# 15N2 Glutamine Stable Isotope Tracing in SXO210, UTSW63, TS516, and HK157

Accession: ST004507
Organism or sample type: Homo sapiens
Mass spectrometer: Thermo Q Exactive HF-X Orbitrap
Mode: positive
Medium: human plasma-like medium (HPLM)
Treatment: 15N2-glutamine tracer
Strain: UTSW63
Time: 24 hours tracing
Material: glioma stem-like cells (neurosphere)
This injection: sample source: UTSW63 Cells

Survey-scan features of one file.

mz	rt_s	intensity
224.819	779	3.2e4
208.169	780	7.3e4
195.122	780	3.9e4
142.086	780	2.9e4
164.930	780	2.8e4
373.954	780	2.6e4
340.949	782	7.8e4
558.787	782	3.8e4
180.991	782	3.2e4
83.061	782	3.2e4
628.380	782	2.8e4
338.340	783	3.0e4
202.068	783	2.9e4
223.000	783	2.5e4
90.074	784	3.8e4
432.886	784	3.6e4
454.856	784	3.0e4
336.943	784	2.9e4
399.143	784	2.7e4
584.354	784	2.6e4
204.097	785	3.2e4
250.037	785	3.0e4
572.825	786	7.2e4
124.058	786	3.6e4
151.096	786	2.9e4
149.059	786	2.5e4
314.145	787	4.2e4
381.078	787	2.6e4
136.061	789	1.9e5
510.837	789	2.8e4
328.160	789	2.7e4
278.902	790	4.8e4
224.062	790	3.1e4
178.035	790	2.6e4
255.096	792	3.6e4
231.062	792	2.8e4
676.798	792	2.7e4
469.852	793	5.6e4
175.122	793	5.5e4
125.107	793	3.7e4
476.795	793	3.1e4
118.064	794	3.5e4
142.035	794	2.5e4
382.875	796	4.5e4
112.112	796	2.5e4
358.959	797	7.9e4
166.051	797	3.5e4
542.813	797	3.4e4
299.942	797	3.1e4
82.945	797	2.4e4
375.901	798	5.8e4
222.984	798	4.2e4
146.925	798	3.9e4
193.133	798	2.9e4
387.148	798	2.6e4
169.133	798	2.6e4
222.087	798	2.5e4
136.061	799	1.9e5
175.077	799	1.1e5
166.086	799	4.8e4
588.798	799	4.0e4
190.071	799	3.7e4
175.110	799	3.3e4
160.096	799	2.7e4
275.923	799	2.6e4
188.091	800	6.9e4
185.050	800	6.1e4
570.787	800	5.4e4
72.044	800	4.0e4
120.023	800	3.4e4
260.906	800	2.9e4
266.864	800	2.9e4
158.081	800	2.8e4
186.081	800	2.7e4
221.071	800	2.7e4
480.851	800	2.5e4
123.055	801	4.5e5
175.122	801	1.4e5
394.874	801	5.2e4
377.933	801	4.8e4
263.081	801	4.5e4
175.104	801	4.0e4
245.070	801	3.6e4
120.065	801	3.2e4
85.051	801	2.6e4
452.879	803	2.9e5
175.122	803	2.1e5
175.113	803	9.5e4
224.817	803	8.8e4
175.126	803	6.3e4
177.123	803	4.1e4
139.050	803	3.0e4
175.163	804	1.4e5
367.910	804	7.8e4
465.142	804	7.4e4
122.107	804	4.4e4
434.866	804	3.5e4
219.082	804	3.3e4
606.366	804	2.8e4
438.839	805	1.2e5
137.070	805	9.9e4
164.091	805	3.9e4
165.990	805	3.4e4
317.004	805	2.8e4
175.136	805	2.8e4
422.863	805	2.4e4
447.115	806	3.1e5
170.128	806	3.0e5
372.099	806	7.4e4
556.852	806	5.5e4
223.080	806	4.9e4
237.993	806	3.9e4
404.175	806	3.7e4
432.084	806	3.7e4
112.075	806	3.7e4
240.094	806	3.7e4
228.195	806	3.5e4
123.079	806	2.9e4
164.929	806	2.9e4
112.086	807	1.6e5
454.813	807	1.2e5
264.010	807	1.2e5
298.993	807	9.9e4
293.933	807	7.1e4
197.100	807	7.0e4
357.925	807	7.0e4
90.074	807	6.2e4
158.153	807	4.9e4
179.990	807	4.5e4
312.943	807	3.7e4
122.085	807	3.5e4
178.035	807	3.5e4
357.066	807	3.1e4
122.088	807	2.9e4
258.951	807	2.8e4
253.096	807	2.6e4
99.044	807	2.4e4
176.115	808	2.4e5
81.070	808	2.2e5
335.943	808	2.0e5
158.092	808	2.0e5
130.097	808	1.9e5
257.967	808	1.3e5
352.920	808	1.3e5
224.818	808	8.6e4
406.849	808	6.7e4
322.909	808	4.7e4
536.858	808	4.5e4
365.206	808	3.4e4
241.091	808	3.2e4
300.859	808	3.1e4
143.106	808	2.9e4
511.855	808	2.6e4
355.010	808	2.5e4
337.933	808	2.4e4
166.107	810	2.5e5
171.112	810	2.2e5
175.161	810	1.6e5
257.932	810	1.1e5
222.083	810	9.0e4
317.987	810	7.4e4
376.936	810	6.0e4
418.891	810	5.8e4
153.063	810	5.7e4
175.130	810	5.5e4
262.887	810	5.3e4
419.314	810	5.2e4
512.841	810	4.7e4
510.837	810	3.5e4
115.964	810	3.5e4
284.869	810	3.4e4
352.936	810	2.8e4
313.112	810	2.8e4
175.123	811	2.0e5
299.977	811	1.0e5
175.109	811	4.7e4
339.969	811	4.0e4
150.026	811	3.4e4
445.134	811	3.2e4
127.050	811	2.8e4
468.853	812	2.4e5
431.083	812	1.3e5
368.894	812	7.5e4
159.076	812	4.2e4
149.059	812	3.0e4
545.997	812	2.7e4
175.076	813	1.1e5
470.850	813	5.0e4
167.048	813	4.0e4
206.066	813	3.8e4
157.988	813	3.5e4
97.064	813	3.1e4
454.867	813	2.5e4
165.050	814	2.3e5
317.933	814	1.6e5
75.056	814	5.7e4
119.081	814	5.4e4
334.910	814	4.1e4
360.863	814	3.9e4
202.068	814	3.3e4
118.063	814	3.3e4
195.122	814	2.6e4
239.138	814	2.6e4
194.153	814	2.4e4
143.039	815	8.4e4
477.871	815	5.3e4
125.107	815	3.8e4
172.096	815	3.0e4
375.936	817	3.3e5
391.909	817	1.3e5
258.021	817	1.1e5
310.200	817	5.2e4
454.876	817	4.3e4
122.096	817	3.6e4
517.863	817	3.3e4
141.065	817	3.2e4
167.106	817	2.4e4
131.081	818	4.5e5
150.112	818	3.3e5
72.081	818	1.3e5
296.925	818	7.4e4
186.123	818	6.6e4
87.055	818	4.4e4
184.073	818	4.1e4
139.050	818	3.7e4
142.034	818	3.4e4
108.044	818	3.4e4
115.094	818	3.4e4
373.954	818	2.8e4
138.055	818	2.7e4
391.875	819	5.8e4
222.984	819	4.6e4
526.811	819	3.8e4
299.943	819	3.4e4
395.943	819	2.4e4
446.118	820	4.6e5
114.066	820	1.6e5
355.068	820	1.3e5
280.982	820	1.1e5
237.115	820	5.4e4
148.060	820	5.3e4
149.070	820	4.3e4
240.995	820	4.3e4
224.062	820	4.2e4
110.060	820	4.0e4
195.122	820	3.5e4
297.959	821	5.9e4
281.050	821	4.6e4
510.822	821	2.4e4
334.960	822	1.0e5
346.981	822	6.3e4
652.840	822	4.9e4
109.076	822	4.9e4
216.978	822	3.1e4
85.076	822	3.1e4
337.940	822	2.8e4
466.138	822	2.6e4
172.116	822	2.6e4
124.085	822	2.5e4
260.906	822	2.5e4
200.967	824	3.7e4
124.058	824	3.1e4
158.165	825	3.5e4
145.008	825	3.3e4
432.886	825	3.1e4
228.195	825	3.0e4
82.945	825	2.9e4
169.001	825	2.4e4
411.918	825	2.3e4
74.097	826	9.2e4
200.893	826	4.4e4
193.133	826	2.8e4
722.741	826	2.4e4
316.954	827	3.5e4
275.923	827	2.9e4
120.023	827	2.7e4
98.060	828	5.6e4
376.837	828	4.7e4
100.039	828	4.6e4
330.072	828	3.3e4
124.024	828	3.3e4
421.172	830	5.5e4
171.132	830	3.4e4
484.826	831	6.3e4
166.051	831	3.5e4
122.088	831	3.0e4
122.056	832	6.6e4
144.065	832	6.1e4
145.097	832	5.3e4
376.898	832	4.8e4
224.907	832	3.6e4
77.071	832	3.5e4
371.117	832	3.0e4
473.899	832	2.9e4
409.920	833	9.9e4
128.070	833	7.1e4
370.981	833	5.6e4
139.111	833	5.5e4
376.970	833	5.2e4
339.970	833	3.8e4
168.945	833	3.7e4
393.907	833	2.5e4
356.068	834	2.9e4
146.081	835	6.7e4
151.096	835	3.3e4
157.097	835	3.1e4
398.849	837	3.1e4
388.225	837	2.9e4
83.061	838	3.8e4
252.048	839	3.2e4
139.050	839	3.1e4
318.933	839	2.6e4
495.881	840	6.0e4
194.102	840	3.5e4
676.798	840	2.9e4
328.160	840	2.7e4
109.101	841	3.9e4
386.151	841	3.2e4
166.086	841	2.9e4
573.826	841	2.6e4
388.991	842	3.8e4
466.139	842	3.3e4
331.943	844	4.5e4
197.016	844	4.4e4
186.081	844	2.9e4
105.042	844	2.7e4
222.087	844	2.7e4
187.037	845	1.3e5
314.145	845	3.8e4
115.094	845	3.3e4
89.079	845	2.9e4
365.205	845	2.5e4
298.943	846	3.2e5
351.936	846	1.6e5
392.873	846	6.0e4
558.787	846	4.2e4
533.837	846	2.7e4
336.943	847	3.6e4
160.096	847	3.2e4
201.071	848	5.0e4
251.053	848	3.4e4
207.158	848	3.1e4
122.106	849	5.5e4
403.178	849	4.6e4
296.101	849	3.7e4
202.068	849	3.6e4
263.081	849	2.8e4
606.365	849	2.5e4
275.977	851	1.9e5
369.120	851	1.2e5
448.115	851	7.7e4
293.003	851	6.8e4
312.899	851	5.8e4
360.863	851	4.4e4
584.353	851	2.9e4
206.066	851	2.9e4
121.101	851	2.9e4
160.060	851	2.7e4
374.902	852	3.8e5
239.026	852	9.3e4
293.987	852	8.9e4
357.980	852	5.3e4
265.007	852	4.6e4
94.045	852	3.6e4
122.073	852	3.6e4
222.054	852	3.2e4
328.160	852	3.1e4
186.081	852	2.9e4
163.017	853	1.0e5
274.993	853	5.5e4
373.097	853	5.2e4
233.967	853	5.1e4
526.811	853	4.5e4
494.848	853	3.4e4
127.050	853	3.2e4
542.813	853	3.2e4
195.087	853	3.0e4
158.165	853	2.9e4
142.086	853	2.8e4
371.100	854	2.6e5
198.000	854	2.3e5
114.073	854	2.2e5
72.081	854	5.1e4
297.081	854	4.9e4
802.754	854	3.2e4
122.096	854	3.0e4
786.780	854	2.9e4
165.990	854	2.8e4
178.035	854	2.8e4
252.047	854	2.7e4
454.905	854	2.6e4
223.063	855	1.9e5
144.023	855	1.9e5
412.887	855	3.8e4
510.837	855	3.3e4
257.037	856	9.9e4
359.027	856	7.7e4
89.107	856	5.9e4
706.767	856	5.0e4
690.793	856	3.9e4
